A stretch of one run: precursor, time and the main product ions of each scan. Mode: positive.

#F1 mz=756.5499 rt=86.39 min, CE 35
{738.4200:100, 733.2407:16, 728.4254:10, 721.3737:19, 720.5444:31, 707.2717:19, 668.3594:15, 664.5508:18, 641.6581:22, 610.5593:12, 547.7661:11, 543.3196:15, 503.1826:12, 501.1153:25, 499.4184:10, 412.2203:10, 349.7858:16, 214.8672:12}

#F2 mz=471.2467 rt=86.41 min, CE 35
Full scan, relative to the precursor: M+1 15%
{462.8810:3, 461.9357:12, 453.3131:28, 452.1218:6, 447.6926:9, 439.4862:11, 438.7824:4, 430.1328:100, 427.3073:12, 407.8975:3, 407.2166:2, 405.1484:3, 400.0716:2, 219.2177:3, 218.0010:43, 207.1896:3, 176.8857:5}

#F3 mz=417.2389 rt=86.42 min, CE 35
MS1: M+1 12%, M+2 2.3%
{400.3184:100, 399.3334:42, 389.3786:48, 382.3324:6, 381.2909:5, 372.4091:8, 357.2827:5, 340.1755:23, 322.3071:10, 274.2278:23, 267.1319:12, 265.1247:12, 257.1953:5, 239.1437:41, 225.0613:4, 210.1163:4, 191.0179:3, 143.9849:8}

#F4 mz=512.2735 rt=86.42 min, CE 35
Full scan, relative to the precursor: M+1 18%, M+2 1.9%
{495.3582:28, 494.4171:56, 493.7177:31, 484.3773:10, 479.4208:18, 476.3309:23, 467.4789:13, 466.2281:100, 448.5167:22, 443.2768:11, 432.4985:35, 424.3151:39, 375.4210:17, 348.1980:20, 317.1519:10, 236.8390:14, 233.0178:15, 176.0697:10}

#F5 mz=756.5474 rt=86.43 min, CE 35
{738.4084:100, 726.9168:17, 724.9212:20, 720.6527:22, 715.8145:18, 713.9537:17, 710.5255:18, 702.3724:27, 686.7482:21, 681.2290:20, 604.8696:31, 586.3735:18, 578.6751:21, 527.3359:17, 497.4270:18, 404.0961:27, 403.4197:18, 326.1072:25}

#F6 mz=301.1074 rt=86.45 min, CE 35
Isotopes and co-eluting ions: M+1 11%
{233.0112:100}

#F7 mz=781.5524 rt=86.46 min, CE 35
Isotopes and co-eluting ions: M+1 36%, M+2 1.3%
{764.2756:27, 763.5455:79, 750.3885:30, 747.5017:25, 719.4728:72, 717.5814:34, 696.6442:22, 691.4521:28, 688.0884:43, 680.4763:29, 652.5311:100, 645.7259:27, 635.5679:22, 602.6951:25, 536.3383:25, 501.4862:22, 468.3339:69, 447.5272:27}

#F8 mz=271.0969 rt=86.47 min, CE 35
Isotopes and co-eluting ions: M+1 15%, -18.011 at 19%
{203.0655:100}

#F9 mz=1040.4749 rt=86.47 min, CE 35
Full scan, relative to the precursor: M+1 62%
{1022.4031:100, 1004.6840:6, 978.6240:5, 965.4886:5, 911.2782:31, 893.4165:56, 875.5343:32, 818.5469:4, 767.4725:6, 748.3703:50, 730.3523:16, 619.4225:15, 601.4266:62, 566.2582:4, 475.3391:8, 473.3698:6, 404.2529:11, 316.2063:4}

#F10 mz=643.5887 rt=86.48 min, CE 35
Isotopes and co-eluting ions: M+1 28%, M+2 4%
{626.2827:25, 625.6697:34, 625.0479:100, 622.1242:25, 621.1652:17, 607.4481:17, 582.7444:20, 570.3497:29, 562.2414:23, 518.7711:15, 508.5655:46, 491.4289:20, 472.7668:16, 469.9460:21, 467.4188:20, 368.2876:16, 341.3143:19, 338.1132:16}

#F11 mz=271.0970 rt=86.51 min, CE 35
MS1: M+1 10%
{202.9840:100}

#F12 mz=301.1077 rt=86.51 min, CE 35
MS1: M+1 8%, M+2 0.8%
{233.0079:100}

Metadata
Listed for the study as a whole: Petroselinum crispum, blank sample
Acquired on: LTQ-FT (Thermo Fisher Scientific)
This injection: tissue: root; treatment: cultivation shelf grown; organism: Petroselinum crispum; cultivar: Paramount
Project: LC-MS analysis of parsley
Repository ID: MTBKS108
